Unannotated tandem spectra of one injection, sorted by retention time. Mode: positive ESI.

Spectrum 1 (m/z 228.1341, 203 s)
strong (>30%): 199.0860 181.0762
medium (5-30%): 200.0881 183.0844 182.0780 154.0652 153.0564 134.0436 101.9366
weak (<5%): 107.0875

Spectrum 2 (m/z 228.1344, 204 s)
strong (>30%): 181.0768 154.0651
medium (5-30%): 209.0737 199.0869 186.8857 182.0776 155.0674 153.0610 144.9274 115.9575

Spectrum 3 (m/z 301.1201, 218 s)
strong (>30%): 120.0829 104.0596
medium (5-30%): 286.0666 281.0942 268.0909 255.1192 199.1181 185.1349 136.0746 103.0588

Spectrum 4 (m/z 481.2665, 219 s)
strong (>30%): 481.2637 156.0126
medium (5-30%): 400.1266 376.1432 326.9731 309.0854 309.0045 285.0235 179.1215 120.0802

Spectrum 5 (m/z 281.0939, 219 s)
strong (>30%): 281.0938 222.0800 156.0137 120.0819 108.0471
medium (5-30%): 263.0870 235.0905 223.0900 130.0189 92.0526

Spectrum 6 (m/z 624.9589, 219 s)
strong (>30%): 623.0367 622.0334
medium (5-30%): 558.0209 540.0104 477.9930 476.0006 455.9893 341.1909 285.0194 184.0771

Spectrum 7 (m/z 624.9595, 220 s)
strong (>30%): 622.0357
medium (5-30%): 623.0364 558.0173 541.0179 540.0073 477.9904 455.9924 393.9783 351.9709
weak (<5%): 475.9914

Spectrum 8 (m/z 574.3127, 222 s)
strong (>30%): 287.0204 285.0201 156.0129
medium (5-30%): 289.0103 288.0223 286.0222 265.1572 215.1402 158.0108 108.0456

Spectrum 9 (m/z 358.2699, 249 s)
strong (>30%): 321.0853 180.0668 162.0547
medium (5-30%): 199.1809 186.0520 167.0664 161.0593 160.0441 120.0798 106.0656

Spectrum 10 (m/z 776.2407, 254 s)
strong (>30%): 315.0858
medium (5-30%): 317.0977 316.0908 165.0188
weak (<5%): 318.1091 229.1560 183.0307 167.0301 166.0177

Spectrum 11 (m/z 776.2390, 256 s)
strong (>30%): 315.0869
medium (5-30%): 317.0970 316.0895 165.0182
weak (<5%): 545.7742 314.8324 297.0779 177.0513 166.0220 158.8381

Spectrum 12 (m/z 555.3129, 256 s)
strong (>30%): 229.1527 136.0761
medium (5-30%): 494.1500 471.3062 359.1735 349.6834 330.2027 270.1184 197.1254 120.0801

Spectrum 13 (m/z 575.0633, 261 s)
strong (>30%): 350.9951 332.9804
medium (5-30%): 352.9923 351.9960 334.9795 333.9922 275.0999 243.0881 229.1537 217.0834

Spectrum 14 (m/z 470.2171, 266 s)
strong (>30%): 317.1139 209.0818 167.0709
medium (5-30%): 299.1024 262.1422 210.0853 196.0971 193.0839 168.0737 167.1003

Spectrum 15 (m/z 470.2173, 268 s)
strong (>30%): 209.0814 167.0705
medium (5-30%): 432.1195 415.1247 317.1106 299.1033 262.1414 210.0879 181.0972 168.0739

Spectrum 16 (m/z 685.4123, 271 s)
strong (>30%): 243.1342 229.1553
medium (5-30%): 368.6606 330.1965 230.1573 227.1793 215.1419 199.1072 197.1253 129.1030

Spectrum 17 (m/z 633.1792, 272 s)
strong (>30%): 633.1756
medium (5-30%): 502.3047 483.1910 426.2587 371.1188 351.0065 331.0985 229.1535 187.0704 178.0551

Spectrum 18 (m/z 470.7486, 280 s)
strong (>30%): 470.7470 462.2432 461.7424 162.1278
medium (5-30%): 462.7447 453.2409 452.7361 432.3459 347.0942 140.1077

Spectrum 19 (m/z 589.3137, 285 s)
strong (>30%): 589.3119 442.2301 305.1514 217.1140 136.0810
medium (5-30%): 479.2316 390.6731 320.2017 229.1527 133.0818

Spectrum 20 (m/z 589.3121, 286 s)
strong (>30%): 589.3074
medium (5-30%): 586.8171 534.7639 364.0153 349.1734 229.1547 215.1367 171.1788 155.0703 133.0842

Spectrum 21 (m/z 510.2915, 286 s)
strong (>30%): 316.1516 229.1554 229.1162 216.1350 207.1149 173.1290 129.1017 120.0826
medium (5-30%): 201.1235 162.0887

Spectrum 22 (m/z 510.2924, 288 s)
strong (>30%): 229.1539 229.1162 129.1024 120.0808
medium (5-30%): 217.1373 217.0915 216.1318 207.1130 201.1257 173.1241

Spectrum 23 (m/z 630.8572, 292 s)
strong (>30%): 629.3189 453.0613 343.1569 305.1585 261.1362 229.1532 215.1325 181.0968 155.0727 120.0841

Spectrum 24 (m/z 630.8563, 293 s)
strong (>30%): 569.3118 471.1760 437.2394 413.1096 315.0753 305.1585 272.1679 229.1555 210.1114 120.0795

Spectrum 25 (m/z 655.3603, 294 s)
strong (>30%): 653.8367 653.3502 652.8470 652.3433 481.2663 453.7325 349.1843 347.1545 313.1750 133.0873

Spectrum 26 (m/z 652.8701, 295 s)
strong (>30%): 630.8485 630.3431 481.2683 393.2119 255.1088 229.1508 175.0960 174.0708 173.0791 133.0847

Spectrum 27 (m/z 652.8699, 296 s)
strong (>30%): 389.1349 367.1320 357.2120 349.1889 321.1204 243.1344 229.1536 219.1210 136.0759 133.0883

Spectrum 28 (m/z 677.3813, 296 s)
strong (>30%): 675.3681 579.0786 509.2743 482.2643 394.9440 377.8157 323.1988 180.0954 136.0734 133.0855

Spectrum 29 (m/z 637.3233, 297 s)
strong (>30%): 637.3221 344.1722 343.1641
medium (5-30%): 512.2397 470.2594 469.2528 345.1741 285.1644 279.1292 166.0490

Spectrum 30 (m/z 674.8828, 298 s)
strong (>30%): 437.2345 243.1241 236.1286 217.1073 157.1340 137.0574 133.0858 120.0796
medium (5-30%): 481.2596 252.0447

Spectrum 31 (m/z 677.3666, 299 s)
strong (>30%): 677.3607
medium (5-30%): 675.3631 675.3315 674.8431 674.3098 437.2380 236.1276 137.0603 136.0772 133.0851

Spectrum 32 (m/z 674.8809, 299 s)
strong (>30%): 501.1640 438.0635 355.0820 349.1844 305.1597 269.1265 236.1251 229.1626 210.1152 133.0864

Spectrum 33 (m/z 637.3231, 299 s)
strong (>30%): 469.2510 345.1781 344.1714 343.1608
medium (5-30%): 637.3235 512.2495 512.2422 346.1745 177.0509 145.0276

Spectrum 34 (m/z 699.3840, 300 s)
strong (>30%): 699.3799
medium (5-30%): 697.3785 696.8698 696.3726 371.2257 349.1786 263.1472 187.1109 134.0918 133.0845

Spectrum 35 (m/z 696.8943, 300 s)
strong (>30%): 695.3333 525.2729 495.9668 305.1519 259.1084 201.1220 177.1114 173.0812 163.0565 133.0826

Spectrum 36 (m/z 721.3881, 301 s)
strong (>30%): 721.3881
medium (5-30%): 718.3843 655.8638 655.3264 596.6893 551.1871 394.2167 247.1455 231.1177 177.1098

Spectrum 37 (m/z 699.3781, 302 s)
strong (>30%): 699.3738
medium (5-30%): 697.3679 696.8774 696.3706 525.2742 437.2465 243.1330 199.0941 175.0931 133.0874

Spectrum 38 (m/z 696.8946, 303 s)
strong (>30%): 696.8859 481.2561 236.1279 177.1116 133.0856
medium (5-30%): 695.3393 349.1892 261.1412 243.1245 190.0509

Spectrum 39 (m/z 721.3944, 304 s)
strong (>30%): 721.3895
medium (5-30%): 719.3887 718.3691 365.1440 359.1227 349.1732 343.1609 305.1582 217.1010 133.0860

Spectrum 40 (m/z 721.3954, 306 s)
strong (>30%): 721.3919 133.0863
medium (5-30%): 718.8754 718.3801 617.6571 546.6700 375.2152 365.1410 329.1447 283.1759

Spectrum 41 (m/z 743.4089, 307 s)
strong (>30%): 743.4001
medium (5-30%): 741.3848 740.3969 393.2099 378.1466 370.2172 349.1831 229.0483 133.0851 52.9450

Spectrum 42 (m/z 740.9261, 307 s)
strong (>30%): 525.2756 503.2134 481.2650 377.1260 270.1805 227.0953 210.1127 185.1628 175.0995 133.0866

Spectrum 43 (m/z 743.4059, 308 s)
strong (>30%): 743.4094 133.0867
medium (5-30%): 740.4129 357.3370 305.1680 270.1774 257.1268 239.7859 177.1129 131.0707

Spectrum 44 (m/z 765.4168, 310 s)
strong (>30%): 765.4193
medium (5-30%): 762.9130 762.4031 448.2698 393.2150 349.1930 244.1308 177.1103 137.0613 133.0846

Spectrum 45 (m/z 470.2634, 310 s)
strong (>30%): 470.2599 435.1561 346.1810 345.1798
medium (5-30%): 454.1660 453.1631 335.1703 224.0353 166.0792 138.0334

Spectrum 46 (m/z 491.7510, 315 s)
strong (>30%): 475.3581 474.3552 313.2024
medium (5-30%): 491.7442 462.7467 462.2488 461.7365 359.1693 161.1320 145.1020

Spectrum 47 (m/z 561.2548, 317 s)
strong (>30%): 441.0915 423.0809 255.2102
medium (5-30%): 561.2557 424.0826 363.0581 345.0487 279.0410 263.0603 256.2150

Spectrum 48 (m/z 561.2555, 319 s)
strong (>30%): 441.0914 423.0800 363.0583 261.0266 255.2096
medium (5-30%): 424.0849 399.1751 279.0370 273.2168 191.0401

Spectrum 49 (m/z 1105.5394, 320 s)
strong (>30%): 1105.5452
medium (5-30%): 1103.5084 853.9310 810.6276 711.0728 710.0289 622.4539 604.8849 255.2076 186.1201

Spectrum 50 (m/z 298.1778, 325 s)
strong (>30%): 285.1596 272.1490 225.1366 213.1380 180.0989 178.0824 166.0862 152.0698 126.0919 124.0746

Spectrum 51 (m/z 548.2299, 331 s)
strong (>30%): 302.1374 177.0525
medium (5-30%): 259.0936 257.0831 256.0544 248.0912 231.0637 180.0978 177.0933 137.0622

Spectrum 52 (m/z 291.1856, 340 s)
strong (>30%): 291.1853 200.1305 91.0560
medium (5-30%): 201.1345 199.1235 115.9618 92.0593
weak (<5%): 184.0782 181.1089 118.0767

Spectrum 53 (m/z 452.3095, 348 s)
strong (>30%): 452.3109 110.0728
medium (5-30%): 431.3397 408.3171 407.3038 406.2986 323.1674 183.0492 180.0709 156.0764

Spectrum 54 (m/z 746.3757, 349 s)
strong (>30%): 746.3693 744.3544 593.3301 454.1990 275.1748 273.1612 180.0998 150.0913
medium (5-30%): 470.2678 468.2488

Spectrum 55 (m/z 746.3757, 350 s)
strong (>30%): 746.3760
medium (5-30%): 744.3636 728.3738 468.2470 455.2025 454.1984 412.1821 275.1740 180.1015 150.0909

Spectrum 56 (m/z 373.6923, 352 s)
strong (>30%): 275.1734 150.0915 108.0837
medium (5-30%): 362.1601 343.1621 311.1016 295.1950 168.1028 166.0897 151.0934

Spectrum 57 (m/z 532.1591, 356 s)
strong (>30%): 177.0540
medium (5-30%): 383.0999 382.0965 237.0848 234.0410 218.1037 185.1206 178.0563 161.1307 145.0277

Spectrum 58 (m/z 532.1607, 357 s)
strong (>30%): 177.0547
medium (5-30%): 382.0910 342.0974 243.1084 225.0541 206.0449 202.0790 178.0572 146.0950 145.0293

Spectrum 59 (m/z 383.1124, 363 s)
strong (>30%): 383.1127
medium (5-30%): 360.1834 331.2185 323.0911 313.2125 294.0928 219.0670 177.0542 163.0414 153.0609

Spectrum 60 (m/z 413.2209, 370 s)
strong (>30%): 413.2222
medium (5-30%): 371.1298 313.1967 306.1728 291.1529 267.1485 263.2009 230.1186 199.1206 186.1115

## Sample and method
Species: Homo sapiens
Instrument: maXis
Study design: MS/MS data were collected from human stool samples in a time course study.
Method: maXis instrument, MS/MS
Material: stool
Dataset: Human Stool Study from Human Stool
Accession: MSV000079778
